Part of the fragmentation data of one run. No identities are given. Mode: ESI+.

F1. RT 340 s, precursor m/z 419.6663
#mz, I
130.9994, 100
149.0110, 54
393.9674, 22
112.9922, 18
167.0198, 17

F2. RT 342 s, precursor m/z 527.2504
#mz, I
335.0278, 100
279.0381, 47
261.0280, 39
127.0387, 19
490.2324, 16
490.7358, 15
336.0311, 10
175.1467, 9
395.0496, 9
413.0580, 8
203.1799, 7
170.9955, 6
481.2299, 6
201.1607, 5

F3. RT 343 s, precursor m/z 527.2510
#mz, I
335.0277, 100
279.0368, 44
261.0277, 37
127.0377, 25
490.2318, 17
184.0710, 13
336.0339, 13
353.0378, 9
219.0174, 8
119.0837, 7
175.1472, 6
173.1330, 6
109.1003, 6
262.0356, 5

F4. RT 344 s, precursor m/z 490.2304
#mz, I
184.0721, 100
104.1059, 21
124.9987, 8
309.2391, 5
185.0743, 4
86.0956, 3
258.1085, 3

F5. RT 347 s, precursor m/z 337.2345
#mz, I
337.2332, 100
131.0016, 18
151.0082, 17
149.0093, 15
169.0186, 10
244.9910, 4
223.0959, 4
259.1243, 3
241.1107, 3
167.0193, 2
105.0671, 2

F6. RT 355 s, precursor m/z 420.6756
#mz, I
130.9995, 100
149.0103, 63
239.9921, 49
415.0294, 27
357.1729, 27
306.0032, 25
136.9299, 22
188.0929, 21
112.9905, 20
228.9796, 20
331.1556, 20
98.9754, 19
296.0209, 19
270.9849, 18

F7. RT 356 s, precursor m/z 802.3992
#mz, I
556.3034, 100
337.2733, 82
557.3068, 34
338.2771, 19
586.3146, 19
538.2907, 18
152.0699, 16
604.3248, 9
802.4004, 8
220.0360, 8
478.2949, 7
188.0908, 7
140.0691, 7
766.3764, 6

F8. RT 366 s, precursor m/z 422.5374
#mz, I
131.0001, 100
149.0105, 59
98.9797, 13
79.0543, 10

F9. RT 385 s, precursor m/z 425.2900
#mz, I
131.0011, 100
149.0104, 60
317.1770, 59
335.1883, 55
353.2004, 26
333.1752, 21
318.1845, 16
351.9599, 16
269.9392, 15
127.0371, 15

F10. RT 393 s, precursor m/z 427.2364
#mz, I
335.1886, 100
317.1789, 51
353.1992, 42
336.1921, 21
318.1828, 10
354.2043, 8
337.1970, 4
184.0711, 3
333.1705, 3

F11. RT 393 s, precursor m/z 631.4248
#mz, I
335.1884, 100
353.1999, 50
317.1781, 39
336.1922, 18
354.2022, 10
318.1816, 7

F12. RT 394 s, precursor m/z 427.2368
#mz, I
335.1893, 100
317.1785, 56
353.1998, 35
336.1919, 17
318.1830, 9
354.2023, 9
333.1722, 4
337.1937, 4
319.1879, 3

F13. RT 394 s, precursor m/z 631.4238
#mz, I
335.1884, 100
317.1773, 48
353.1966, 46
336.1922, 24
318.1816, 7
354.2057, 6
539.2018, 5
333.1614, 5
483.1640, 5

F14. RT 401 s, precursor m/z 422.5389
#mz, I
351.1834, 100
131.0011, 86
333.1757, 57
149.0117, 34
369.1960, 23
376.2605, 16
213.0784, 11
393.9644, 11
334.1721, 10

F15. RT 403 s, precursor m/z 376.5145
#mz, I
287.1304, 100
305.1410, 47
351.1847, 10
130.9996, 10
288.1332, 9
333.1737, 8
149.0119, 6
306.1431, 6
337.2025, 5
369.2021, 3

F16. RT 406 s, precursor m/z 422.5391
#mz, I
351.1845, 100
369.1946, 66
333.1740, 55
131.0009, 48
149.0130, 31
352.1891, 23
334.1735, 12
221.0509, 12
370.1966, 10

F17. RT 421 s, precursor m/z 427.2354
#mz, I
353.2003, 100
335.1895, 45
354.2015, 16
253.1091, 16
371.2081, 12
269.1042, 11
271.1228, 11
336.1888, 11
235.1010, 8
287.1209, 5
131.0000, 4
323.1883, 4
251.0927, 4
317.1779, 4

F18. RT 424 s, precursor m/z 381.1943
#mz, I
307.1572, 100
289.1467, 94
308.1625, 19
290.1495, 18
335.1894, 9
131.0013, 8
325.1675, 7
309.1570, 6
353.2000, 5
291.1583, 4
151.0060, 3
198.0519, 3

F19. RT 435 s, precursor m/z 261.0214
#mz, I
131.0003, 100
149.0117, 48
167.0201, 14
112.9891, 9
98.9736, 9
168.9748, 8
184.9893, 6
166.9783, 5
223.0452, 4

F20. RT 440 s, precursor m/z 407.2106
#mz, I
315.1631, 100
316.1664, 25
333.1730, 19
317.1706, 3

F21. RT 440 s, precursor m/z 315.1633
#mz, I
315.1652, 100
151.0058, 11
119.0807, 9
130.9998, 8
110.9769, 8
133.1018, 8
185.0480, 8
225.0739, 7
149.0116, 7
179.0390, 5

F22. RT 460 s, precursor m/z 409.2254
#mz, I
317.1793, 100
335.1891, 65
318.1804, 24
336.1924, 11
353.1965, 3

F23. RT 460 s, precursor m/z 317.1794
#mz, I
317.1788, 100
110.9746, 7
128.9854, 6
221.0830, 3
279.1241, 3
130.9979, 3
167.0372, 3
171.0301, 3
227.0938, 3
315.1623, 3
245.1038, 2

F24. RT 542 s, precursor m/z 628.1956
#mz, I
355.0683, 100
299.0606, 49
223.0637, 46
356.0688, 38
285.0092, 35
357.0642, 29
359.0263, 24
371.1041, 21
281.0502, 20
225.0452, 17
625.0368, 15
300.0639, 12
224.0641, 12
341.0170, 11

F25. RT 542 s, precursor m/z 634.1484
#mz, I
634.1490, 100
365.1085, 14
358.0622, 12

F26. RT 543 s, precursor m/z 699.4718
#mz, I
384.3257, 100
401.3514, 59
665.5972, 39
385.3295, 23
666.6037, 14
402.3539, 12
355.2986, 9
699.4713, 7
131.0848, 3

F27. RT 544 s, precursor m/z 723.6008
#mz, I
723.6011, 100
184.0721, 1

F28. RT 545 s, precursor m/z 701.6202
#mz, I
384.3269, 100
401.3528, 43
385.3289, 31
665.5992, 25
666.6026, 13
402.3553, 11
355.3000, 10
367.3008, 5
131.0854, 5
386.3311, 5

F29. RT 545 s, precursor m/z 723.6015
#mz, I
723.6033, 100
184.0724, 8
365.1097, 4

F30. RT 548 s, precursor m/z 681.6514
#mz, I
381.3839, 100
645.6322, 75
646.6342, 31
382.3845, 26
364.3581, 19
663.6378, 8
647.6342, 7
365.3575, 6
100.1115, 5
678.7793, 5
383.3768, 3

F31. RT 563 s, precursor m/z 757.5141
#mz, I
757.5184, 100
184.0714, 16
186.1269, 6
505.3376, 5
190.9022, 4
365.1078, 4
398.3638, 4
157.1010, 4

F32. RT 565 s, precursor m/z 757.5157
#mz, I
757.5191, 100
184.0722, 9
284.8141, 7
505.3365, 6
365.1092, 5
175.1325, 4
389.2460, 4
447.3007, 3
563.3731, 3

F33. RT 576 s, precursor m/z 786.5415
#mz, I
786.5375, 100
505.3368, 5
563.3792, 5
284.8141, 4
621.4188, 4
389.2538, 3
447.2915, 3
365.1066, 3
679.4589, 3
184.0713, 2
186.1240, 2

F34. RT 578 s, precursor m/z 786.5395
#mz, I
786.5397, 100
563.3712, 6
621.4207, 4
447.2913, 3
233.1739, 3
284.8109, 2
389.2505, 2
564.3863, 2
365.1026, 2
505.3404, 2
175.1351, 2
117.0926, 2
133.0863, 2
344.7732, 2

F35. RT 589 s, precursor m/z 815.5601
#mz, I
815.5612, 100
365.1047, 4
389.2486, 3
447.2907, 3
505.3295, 3
679.4626, 2
331.2022, 2
117.0872, 2
157.1046, 2
244.1650, 2
284.8127, 2
563.3781, 2

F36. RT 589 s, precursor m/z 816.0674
#mz, I
816.0629, 100
505.3321, 4
190.9003, 3
365.1067, 3
563.3721, 3
679.4602, 3
447.2924, 3
117.0922, 3
621.4232, 3
389.2496, 2
175.1336, 2
448.2992, 2

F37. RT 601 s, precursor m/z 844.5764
#mz, I
844.5807, 100
505.3311, 4
447.2975, 4
563.3766, 4
186.1225, 3
389.2468, 3
737.5073, 3
365.1006, 3
157.0982, 3
679.4560, 2

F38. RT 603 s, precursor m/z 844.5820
#mz, I
844.5815, 100
563.3770, 4
190.8984, 4
621.4261, 3
679.4501, 3
233.1735, 3
365.1045, 3
389.2466, 2
157.1040, 2
157.1199, 2
505.3375, 2
737.5027, 2
284.8159, 2
447.2884, 2

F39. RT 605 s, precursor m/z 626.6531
#mz, I
623.0320, 100
624.0337, 83
541.0049, 20
190.9006, 10
625.0314, 8
622.0316, 6
542.0054, 6
559.0237, 5
478.9900, 5
540.0080, 4
393.9721, 4
477.9872, 4
365.1049, 3

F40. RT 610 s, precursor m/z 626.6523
#mz, I
623.0319, 100
624.0347, 63
541.0087, 16
190.8995, 8
625.0374, 8
542.0132, 7
559.0225, 5
540.0024, 5
622.0300, 5
476.9970, 4
478.9919, 4
394.9709, 4
456.9873, 3
477.9921, 3

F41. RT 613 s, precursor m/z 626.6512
#mz, I
623.0311, 100
624.0334, 68
541.0065, 13
190.8996, 10
625.0347, 8
478.9898, 6
622.0392, 4
539.9995, 4
542.0099, 4
476.9927, 4
477.9846, 4
413.9810, 4

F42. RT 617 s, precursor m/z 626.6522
#mz, I
623.0296, 100
624.0342, 94
541.0112, 22
190.9001, 17
625.0383, 13
542.0125, 7
559.0264, 7
478.9895, 6
622.0340, 6
476.9988, 6
394.9708, 5
191.9021, 4
456.9878, 4
393.9656, 4

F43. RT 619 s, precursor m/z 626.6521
#mz, I
623.0292, 100
624.0334, 67
541.0059, 18
190.9007, 12
625.0322, 10
542.0119, 9
622.0258, 6
478.9868, 5
477.9943, 5
559.0088, 4
393.9781, 4
416.9767, 4
475.9974, 3
456.9926, 3

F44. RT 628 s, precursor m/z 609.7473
#mz, I
609.7470, 100
190.9011, 4

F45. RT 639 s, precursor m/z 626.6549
#mz, I
623.0297, 100
624.0337, 94
190.9010, 32
541.0101, 15
559.0234, 12
542.0148, 10
540.0110, 10
415.9746, 8
625.0354, 8
191.9041, 7
467.3031, 7

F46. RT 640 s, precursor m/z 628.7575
#mz, I
628.7578, 100
190.9009, 11
409.2649, 5
389.2525, 4
505.3368, 3
621.4200, 3
158.9637, 3
157.1054, 3
380.2408, 2
429.2835, 2

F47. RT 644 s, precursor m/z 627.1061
#mz, I
624.0321, 100
447.2909, 31
190.9025, 30
621.4292, 21
467.3077, 21
505.3356, 19
351.2254, 17
563.3775, 16
157.0998, 15
389.2522, 14
175.1293, 14
409.2654, 13
525.3575, 11
496.3296, 10

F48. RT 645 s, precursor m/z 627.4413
#mz, I
624.0359, 100
190.8998, 46
505.3340, 34
447.2946, 33
563.3768, 28
438.7910, 25
389.2523, 25
496.3269, 24
467.3053, 24
158.9668, 23
525.3489, 23
117.0889, 22
313.1991, 22
621.4178, 21

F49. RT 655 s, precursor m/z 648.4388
#mz, I
648.4404, 100
438.2840, 4
409.2710, 3
447.2979, 3
158.9640, 3
365.1025, 3
380.2438, 2
331.2138, 2
467.3070, 2
190.9023, 2
505.3350, 2
342.7185, 2

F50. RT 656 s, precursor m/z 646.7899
#mz, I
389.2514, 100
621.4219, 80
447.2923, 73
505.3345, 65
563.3704, 63
467.3120, 62
371.2357, 58
365.1046, 57
380.2467, 54
409.2584, 54
622.4274, 49
158.9620, 49
351.2225, 45
438.7881, 44

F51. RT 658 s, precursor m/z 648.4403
#mz, I
648.4406, 100
365.1041, 3
505.3331, 3
438.2864, 3
389.2536, 3
447.2935, 3
467.3106, 2
409.2651, 2
117.0906, 2
409.7734, 2
563.3774, 2
496.3272, 2
554.8763, 1
621.4196, 1

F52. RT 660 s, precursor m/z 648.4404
#mz, I
648.4408, 100
380.2411, 4
389.2549, 3
563.3792, 3
505.3299, 3
409.2684, 3
621.4182, 3
438.2876, 2
467.3107, 2
496.3317, 2
447.2892, 2
157.0990, 2
525.3521, 1
448.2941, 1

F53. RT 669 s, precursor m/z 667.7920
#mz, I
667.7868, 100
365.1040, 13
158.9641, 10
226.9519, 7
140.0683, 5
284.8131, 5
525.3492, 4
438.2919, 4
380.2439, 4
648.1090, 4

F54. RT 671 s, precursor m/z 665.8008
#mz, I
158.9625, 100
190.9015, 66
409.2693, 65
226.9533, 51
438.2837, 43
351.2242, 43
380.2454, 40
563.3746, 40
467.3048, 36
447.2946, 35
621.4234, 35
313.2006, 33
389.2536, 32
365.1071, 31

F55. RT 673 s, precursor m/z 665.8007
#mz, I
158.9629, 100
226.9485, 73
467.3046, 64
438.2896, 55
409.2647, 48
190.9009, 44
365.1042, 42
447.2930, 42
621.4200, 42
90.9764, 41
563.3774, 40
409.7652, 38
175.1322, 38
467.8097, 37

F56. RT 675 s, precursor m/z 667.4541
#mz, I
667.4538, 100
158.9612, 4
438.2877, 3
621.4197, 3
409.2657, 3
496.3281, 3
438.7868, 2
389.2508, 2
447.2958, 2
505.3351, 2
380.2435, 2
365.1080, 2
467.3152, 2
525.8530, 2

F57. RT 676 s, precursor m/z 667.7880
#mz, I
667.7875, 100
447.2906, 3
438.2859, 3
389.2500, 3
467.3111, 2
409.2669, 2
365.1021, 2
621.4187, 2
563.3748, 2
186.1239, 2
380.2415, 2
380.7433, 2
467.8105, 2
158.9633, 2

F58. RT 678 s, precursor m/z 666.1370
#mz, I
158.9630, 100
226.9510, 78
467.3065, 76
505.3366, 74
409.2679, 73
496.3271, 64
438.2857, 56
351.2233, 56
438.7887, 52
447.2943, 52
380.2444, 44
389.2474, 44
117.0891, 40
563.3789, 40

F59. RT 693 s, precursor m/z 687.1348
#mz, I
687.1365, 100
685.4355, 9
438.2883, 4
447.2983, 3
158.9648, 3
389.2461, 3
216.9232, 3
679.4540, 3
226.9502, 2
117.0918, 2
505.3410, 2
563.3779, 2
621.4107, 2
351.2174, 2

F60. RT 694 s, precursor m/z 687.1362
#mz, I
687.1368, 100
685.4365, 6
216.9220, 4
409.2691, 3
447.2872, 3
438.2804, 3
505.3379, 3
496.3285, 3
621.4253, 3
467.3103, 3
380.2454, 2
563.3754, 2
158.9642, 2
554.3717, 2

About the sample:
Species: Mus musculus
Mass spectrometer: maXis
Study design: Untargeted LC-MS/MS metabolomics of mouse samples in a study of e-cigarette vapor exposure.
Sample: method: C18 reversed-phase UHPLC, positive mode, maXis Impact; extract: methanol
Data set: SEED - - E-cig
